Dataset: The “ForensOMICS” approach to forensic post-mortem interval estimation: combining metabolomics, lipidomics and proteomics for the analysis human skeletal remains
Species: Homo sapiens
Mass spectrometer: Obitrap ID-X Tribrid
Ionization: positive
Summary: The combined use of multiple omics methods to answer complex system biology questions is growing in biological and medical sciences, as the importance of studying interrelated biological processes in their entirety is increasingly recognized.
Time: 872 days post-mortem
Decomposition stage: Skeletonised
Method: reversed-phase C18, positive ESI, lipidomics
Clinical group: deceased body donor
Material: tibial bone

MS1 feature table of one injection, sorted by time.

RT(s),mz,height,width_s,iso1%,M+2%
630,946.1530,1.5e6,6,-,-
630,797.9994,1.3e6,4,-,-
630,999.8254,1.1e6,11,-,-
630,968.8462,9.6e5,11,71,-
630,994.7521,9.5e5,6,-,-
630,932.6463,9.2e5,6,-,-
630,637.1142,8.9e5,5,-,-
630,968.6675,8.9e5,6,-,-
630,985.8239,8.6e5,9,-,-
630,989.8581,7.8e5,14,-,-
630,966.8330,7.5e5,8,-,-
630,1022.8935,6.4e5,10,70,-
631,1096.7925,2.3e6,25,64,-
631,872.7722,1.7e6,2,58,-
631,875.7534,8.6e5,13,-,-
632,527.4353,1.3e6,7,-,-
632,988.8521,1.1e6,8,-,-
632,612.7614,7.7e5,7,-,-
632,599.5035,6.5e5,15,-,-
632,844.0849,2.7e6,6,-,-
632,369.3526,2.5e6,5,34,-
632,867.7475,2.3e6,4,-,-
632,866.7407,2.2e6,5,-,-
632,602.4433,2.0e6,4,-,-
632,647.5765,1.7e6,6,45,-
632,810.7182,1.5e6,6,61,-
632,874.7496,1.4e6,19,-,-
632,764.6730,1.3e6,8,49,-
632,597.7518,1.1e6,3,-,-
632,846.7253,1.1e6,12,-,-
632,664.6036,1.0e6,5,56,-
632,864.0386,9.6e5,5,-,-
632,524.7096,8.6e5,4,-,-
632,452.3955,8.3e5,5,-,-
632,647.4597,8.0e5,14,-,-
632,1056.2955,7.6e5,6,-,-
632,901.7696,6.7e5,6,-,-
632,910.6259,6.5e5,7,-,-
633,1054.2964,6.6e5,5,-,-
636,845.7225,2.2e6,10,-,-
636,866.0978,2.1e6,11,19,-
636,985.8242,1.0e6,4,96,-
636,926.7493,7.7e5,10,-,-
636,980.8046,6.0e5,6,-,-
636,948.8208,2.4e6,13,70,-
636,867.7034,1.4e6,9,51,-
636,790.6895,1.2e6,5,52,-
637,537.6772,1.0e6,8,-,-
637,903.1291,6.8e5,6,-,-
637,852.7655,6.1e5,12,-,-
638,788.6764,2.7e6,11,-,-
638,925.7457,9.0e5,7,-,-
638,607.7644,6.8e5,19,-,-
638,981.8175,6.1e5,5,-,-
638,708.6294,1.2e6,6,55,-
638,1004.8482,6.1e5,5,-,-
638,727.5270,5.9e5,11,-,-
639,663.5715,2.5e6,5,54,-
639,666.1313,7.5e5,12,-,-
640,652.6600,6.1e5,4,-,-
640,789.6798,1.4e6,12,-,-
640,840.7279,8.3e5,4,53,-
640,538.0113,7.8e5,42,-,-
640,710.4491,6.2e5,29,-,-
640,672.4899,5.8e5,12,-,-
641,878.7800,1.9e6,16,68,-
641,947.8087,1.6e6,9,-,-
641,815.6952,8.4e5,12,-,-
641,816.7057,7.0e5,13,-,-
641,567.0275,6.1e5,15,-,-
641,967.8099,5.8e5,11,-,-
641,554.3936,7.7e5,13,-,-
642,946.8034,1.9e6,10,-,-
642,887.7312,1.8e6,12,-,-
642,929.7202,8.4e5,12,-,-
642,627.4371,5.6e5,6,-,-
643,904.7959,2.1e6,16,-,-
643,814.6921,1.6e6,10,-,-
643,972.8225,1.1e6,9,68,-
644,894.7235,2.0e6,15,-,-
645,868.7879,8.0e5,8,-,-
645,664.6608,7.3e5,5,-,-
646,651.4558,1.3e6,6,-,-
646,906.7000,7.1e5,10,-,-
646,539.7188,6.9e5,10,-,-
646,442.3383,5.7e5,30,-,-
646,611.0532,6.9e5,4,-,-
647,724.6453,1.0e6,6,51,-
647,931.8145,6.5e5,27,-,-
647,981.7329,5.7e5,13,-,-
648,919.7348,2.8e6,15,-,-
648,941.7699,2.2e6,16,-,-
648,750.6609,1.1e6,7,67,-
648,850.7493,8.0e5,10,75,-
648,577.5195,6.3e5,18,-,-
648,689.5235,5.7e5,8,-,-
648,932.1371,8.2e5,23,-,-
648,951.8412,7.3e5,19,-,-
649,920.7390,1.8e6,7,-,-
649,854.7435,1.6e6,5,-,-
649,881.1168,9.6e5,3,-,-
649,1012.1918,7.3e5,13,-,-
649,672.5261,7.1e5,39,-,-
649,771.5535,6.7e5,4,-,-
649,673.4955,6.6e5,5,-,-
649,1186.8503,6.2e5,17,-,-
649,815.5792,5.7e5,5,-,-
650,876.7653,1.3e6,15,71,-
650,905.7993,1.2e6,15,-,-
650,797.9993,9.8e5,7,-,-
650,968.8245,6.9e5,16,-,-
650,955.7359,6.7e5,16,-,-
651,988.8529,2.3e6,12,-,-
651,1129.3159,9.7e5,5,87,63
651,1128.3153,6.6e5,5,-,-
652,841.7105,5.8e5,7,-,-
652,525.0436,6.4e5,11,-,-
653,504.7026,6.1e5,5,-,-
653,989.8568,1.7e6,10,-,-
653,598.4201,5.7e5,7,-,-
654,874.7857,1.3e6,5,54,-
654,601.5196,1.2e6,14,48,-
654,965.7789,1.1e6,12,56,-
654,551.5040,1.0e6,3,-,-
654,627.1024,8.8e5,6,-,-
654,930.8122,8.2e5,21,-,-
654,840.7075,7.4e5,10,-,-
654,656.4537,6.0e5,7,-,-
654,567.3618,7.5e5,4,-,-
654,900.8038,7.1e5,9,65,-
655,583.0761,1.5e6,5,-,-
655,598.0854,8.7e5,5,-,-
656,602.9444,7.0e5,25,-,-
656,902.7810,1.0e6,18,-,-
657,539.7189,7.3e5,16,-,-
657,611.3882,6.0e5,8,-,-
657,514.3913,5.9e5,16,-,-
658,740.6706,2.5e6,7,27,-
658,856.7024,2.0e6,8,49,19
658,582.0377,1.0e6,2,-,-
658,842.7438,9.2e5,6,76,-
658,923.8121,2.6e6,7,39,-
658,744.6202,6.8e5,8,-,-
659,873.7141,1.2e6,5,48,-
660,770.6354,1.5e6,8,-,-
660,743.6166,1.4e6,7,-,-
660,612.4273,1.1e6,4,-,-
660,651.1218,1.1e6,2,-,-
660,599.3811,1.0e6,2,-,-
660,972.8574,9.4e5,17,61,-
660,884.7286,8.7e5,9,-,-
660,874.7577,8.3e5,10,-,-
660,899.7283,7.3e5,3,-,-
660,931.6355,7.3e5,13,-,-
660,1034.8948,6.3e5,11,-,-
660,695.4823,6.1e5,4,-,-
660,793.5672,5.9e5,3,-,-
660,642.1125,5.6e5,4,-,-
662,883.7215,2.1e6,8,-,-
662,910.7468,1.3e6,9,42,-
662,613.0957,6.1e5,22,-,-
662,906.8113,1.2e6,23,-,-
662,524.7092,1.0e6,28,-,-
662,581.7030,8.9e5,17,-,-
662,506.3934,6.9e5,34,-,-
662,1008.8801,5.8e5,10,-,-
663,908.7334,2.2e6,7,58,-
663,769.6319,2.2e6,8,-,-
663,534.3877,1.2e6,28,-,-
663,594.9469,9.0e5,20,-,-
663,523.3360,8.1e5,6,-,-
663,796.6507,1.2e6,12,-,-
665,907.8156,7.6e5,23,-,-
665,821.6629,2.8e6,8,43,-
665,795.6474,2.4e6,10,-,-
665,622.1052,1.6e6,21,-,-
665,950.8359,1.6e6,30,-,-
665,519.3776,1.4e6,35,-,-
665,1002.8689,1.2e6,11,-,-
665,900.7722,1.2e6,19,37,-
665,469.3616,9.6e5,43,-,-
665,932.1375,8.0e5,5,-,-
665,954.1506,7.1e5,8,-,-
665,504.3679,7.0e5,13,78,-
665,911.7108,6.2e5,6,-,-
666,953.7778,6.8e5,9,80,-
666,948.8220,2.8e6,11,-,-
666,976.8517,2.5e6,11,59,-
666,974.8378,2.5e6,9,61,-
666,539.3845,1.2e6,10,-,-
666,932.8267,1.1e6,17,-,-
666,970.8408,9.6e5,13,55,-
666,881.1165,7.7e5,4,-,-
666,664.4599,6.1e5,26,-,-
666,979.7922,5.7e5,9,-,-
666,564.0722,5.6e5,30,-,-
668,949.8260,1.7e6,10,-,-
668,915.7637,1.1e6,12,-,-
668,1003.8724,8.2e5,13,-,-
668,572.9338,6.6e5,18,-,-
670,533.7184,2.5e6,32,-,-
670,871.7566,2.0e6,13,-,-
670,666.1316,9.0e5,16,-,-
670,992.8784,5.7e5,11,-,-
670,583.7446,6.6e5,24,-,-
671,847.6779,1.2e6,12,61,-
672,491.3749,1.8e6,35,-,-
672,966.8602,1.6e6,13,-,-
672,752.6764,1.4e6,5,55,-
672,735.0235,1.3e6,3,-,-
672,990.8685,1.3e6,13,96,-
672,549.0625,1.1e6,21,-,-
672,651.7904,9.5e5,3,-,-
672,596.3783,8.2e5,14,-,-
672,967.7952,6.7e5,19,-,-
672,705.5141,6.1e5,11,-,-
673,888.7639,1.8e6,3,-,-
674,598.4201,5.9e5,8,-,-
674,601.4705,5.8e5,9,-,-
674,778.6920,2.4e6,8,66,-
674,923.8444,8.9e5,17,-,-
674,879.7837,8.6e5,6,-,-
674,807.7257,7.6e5,6,-,-
674,873.6935,7.5e5,14,61,-
674,933.8311,7.2e5,18,-,-
674,776.4880,6.1e5,23,-,-
674,685.5656,5.8e5,26,-,-
674,932.1372,5.6e5,8,-,-
675,578.4135,1.4e6,30,-,-
676,804.7075,2.3e6,7,-,-
676,806.7212,1.3e6,7,-,-
676,878.7800,1.3e6,6,-,-
676,904.7960,1.1e6,8,67,-
676,872.7621,7.7e5,14,-,-
677,858.7176,2.4e6,5,61,-
677,925.7822,2.2e6,14,-,-
677,887.7509,9.0e5,5,-,-
677,922.7816,1.6e6,7,-,-
677,621.8950,5.9e5,11,-,-
678,548.3938,2.2e6,68,-,-
678,805.7110,1.3e6,7,-,-
678,832.7379,1.1e6,8,69,-
678,899.7099,7.9e5,6,73,-
678,863.6738,6.5e5,4,-,-
678,809.6633,5.6e5,6,-,-
678,886.7463,1.5e6,6,-,-
678,830.7229,1.1e6,11,65,-
678,703.5380,5.9e5,15,-,-
679,508.3261,8.9e5,16,-,-
679,612.7611,8.6e5,23,-,-
679,950.8643,7.0e5,10,-,-
679,951.8003,6.6e5,14,49,-
680,926.7858,1.3e6,13,-,-
680,636.7807,1.5e6,20,-,-
683,483.3772,1.7e6,32,69,-
684,493.9856,6.7e5,23,-,-
684,914.7750,1.7e6,2,-,-
684,934.8054,1.5e6,3,-,-
684,908.7889,1.3e6,3,41,-
684,491.8765,1.1e6,29,-,-
684,948.7861,9.8e5,2,75,-
684,666.4670,7.5e5,62,-,-
684,514.3913,6.5e5,14,-,-
685,938.7799,2.5e6,5,59,15
685,889.6888,9.9e5,5,46,-
685,915.7037,7.0e5,7,70,-
685,769.7073,2.3e6,6,22,-
685,895.7558,1.7e6,10,-,-
685,580.4297,1.6e6,44,-,-
685,773.6547,1.1e6,4,-,-
685,877.6646,1.0e6,14,-,-
685,856.7384,1.0e6,7,58,-
685,569.0695,7.1e5,25,-,-
685,519.7121,6.7e5,8,-,-
685,974.8738,5.8e5,14,-,-
686,796.7286,2.1e6,7,27,-
686,745.6320,1.3e6,4,30,-
688,823.7493,7.8e5,8,-,-
688,871.7380,6.9e5,4,-,-
689,924.7709,2.3e6,7,-,-
690,860.7689,1.1e6,5,-,-
691,920.7700,1.4e6,7,-,-
691,695.1481,7.5e5,5,-,-
692,550.9206,5.6e5,7,-,-
693,840.6553,5.8e5,6,-,-
693,563.4035,2.2e6,31,-,-
693,524.3748,1.5e6,6,-,-
693,552.3525,1.3e6,3,-,-
693,493.6511,9.2e5,6,-,-
693,641.7778,6.8e5,28,-,-
693,656.7874,5.7e5,7,-,-
694,886.7847,9.0e5,5,49,-
694,865.6679,6.8e5,8,60,-
695,804.7800,7.9e5,7,-,-
696,888.7637,9.0e5,3,-,-
696,805.7840,6.9e5,6,-,-
696,906.7739,6.8e5,4,-,-
699,578.4135,1.2e6,20,-,-
699,509.6993,1.1e6,8,-,-
699,916.7957,1.7e6,2,57,-
699,890.7786,1.6e6,3,-,-
699,844.5865,1.2e6,4,-,-
699,891.6831,7.1e5,8,72,-
699,945.8304,6.3e5,4,-,-
699,947.7892,6.3e5,5,-,-
699,912.8016,6.2e5,8,74,-
699,524.4524,5.8e5,7,-,-
700,948.7981,9.6e5,5,-,-
700,917.6980,5.8e5,5,67,-
700,920.7693,2.3e6,6,68,-
701,754.6924,1.1e6,5,-,-
701,936.7648,7.3e5,13,-,-
701,504.7024,6.6e5,11,-,-
701,930.8118,5.9e5,22,-,-
703,622.4403,1.2e6,12,-,-
703,539.3844,1.1e6,7,-,-
703,602.9444,6.0e5,30,-,-
703,785.6629,6.0e5,7,-,-
703,583.7446,5.6e5,6,-,-
704,811.6787,1.4e6,7,48,-
705,917.7174,9.5e5,6,54,-
705,578.0789,2.3e6,16,-,-
705,592.4199,2.2e6,59,-,-
705,940.7957,2.2e6,5,65,24
705,505.8918,2.1e6,19,-,-
705,727.0258,2.0e6,19,-,-
705,621.7707,1.9e6,11,23,-
705,837.6936,1.9e6,6,62,16
705,891.7032,1.5e6,5,64,22
705,553.7254,1.5e6,25,83,-
705,568.7350,1.3e6,15,-,-
705,523.0015,1.2e6,13,-,-
705,572.9337,6.1e5,17,-,-
705,885.5494,6.1e5,6,-,-
705,613.0957,6.0e5,11,-,-
707,642.1120,6.1e5,27,-,-
710,563.0690,2.6e6,15,-,-
710,863.7095,2.0e6,6,57,18
710,912.8020,1.9e6,3,68,-
710,607.4298,1.8e6,17,-,-
710,651.4560,1.3e6,5,-,-
710,668.9844,9.8e5,7,-,-
710,889.7248,9.4e5,5,57,-
710,627.1025,9.0e5,9,127,-
710,510.0339,8.1e5,20,-,-
710,478.9755,7.4e5,23,-,-
710,598.4202,7.3e5,20,-,-
710,611.0540,6.9e5,9,-,-
710,950.7251,6.9e5,3,-,-
710,881.1162,6.8e5,3,-,-
710,685.5658,6.3e5,3,-,-
710,705.5829,6.1e5,9,-,-
710,656.7881,5.7e5,7,-,-
710,513.3877,2.8e6,72,59,-
710,700.6275,2.4e6,10,37,-
710,577.7444,2.4e6,17,28,-
710,572.4324,2.3e6,20,-,-
710,548.7282,2.3e6,13,-,-
710,535.9024,2.0e6,68,-,-
710,534.0528,2.0e6,20,-,-
710,519.0429,1.8e6,20,-,-
710,948.8010,1.5e6,6,96,-
710,728.6589,1.5e6,9,55,-
710,593.0887,1.3e6,9,-,-
710,583.4104,1.3e6,15,-,-
710,568.4008,1.3e6,15,-,-
710,597.7515,1.1e6,6,-,-
710,607.7641,9.5e5,18,-,-
710,596.3783,9.5e5,3,67,-
710,665.7969,9.5e5,8,35,-
710,708.5118,8.8e5,13,45,-
710,508.6606,7.8e5,15,-,-
710,680.8067,7.5e5,14,-,-
710,705.5138,6.6e5,13,-,-
711,637.1148,8.1e5,12,-,-
712,592.7543,1.9e6,18,-,-
712,550.4194,1.5e6,20,-,-
712,523.3362,7.9e5,22,-,-
713,927.7402,1.6e6,5,57,-
713,890.7792,8.7e5,3,-,-
713,1126.8302,8.1e5,6,-,-
713,906.7737,6.6e5,2,-,-
713,461.3649,6.1e5,3,-,-
714,938.7796,7.9e5,10,-,-
715,841.6678,1.0e6,6,36,-
715,862.7842,1.7e6,4,41,-
715,948.8575,8.1e5,7,64,-
715,773.6630,5.9e5,5,68,-
716,920.8273,2.9e6,7,76,28
716,968.1663,1.3e6,14,-,-
716,827.4066,8.6e5,4,-,-
716,894.8113,8.4e5,7,45,-
716,814.1543,8.1e5,3,-,-
716,521.4570,7.4e5,5,-,-
716,925.1440,6.8e5,3,-,-
716,836.7683,6.1e5,3,-,-
717,1012.1926,6.5e5,8,-,-
717,889.8037,7.9e5,8,-,-
718,547.4727,7.5e5,5,-,-
719,919.6973,8.9e5,6,-,-
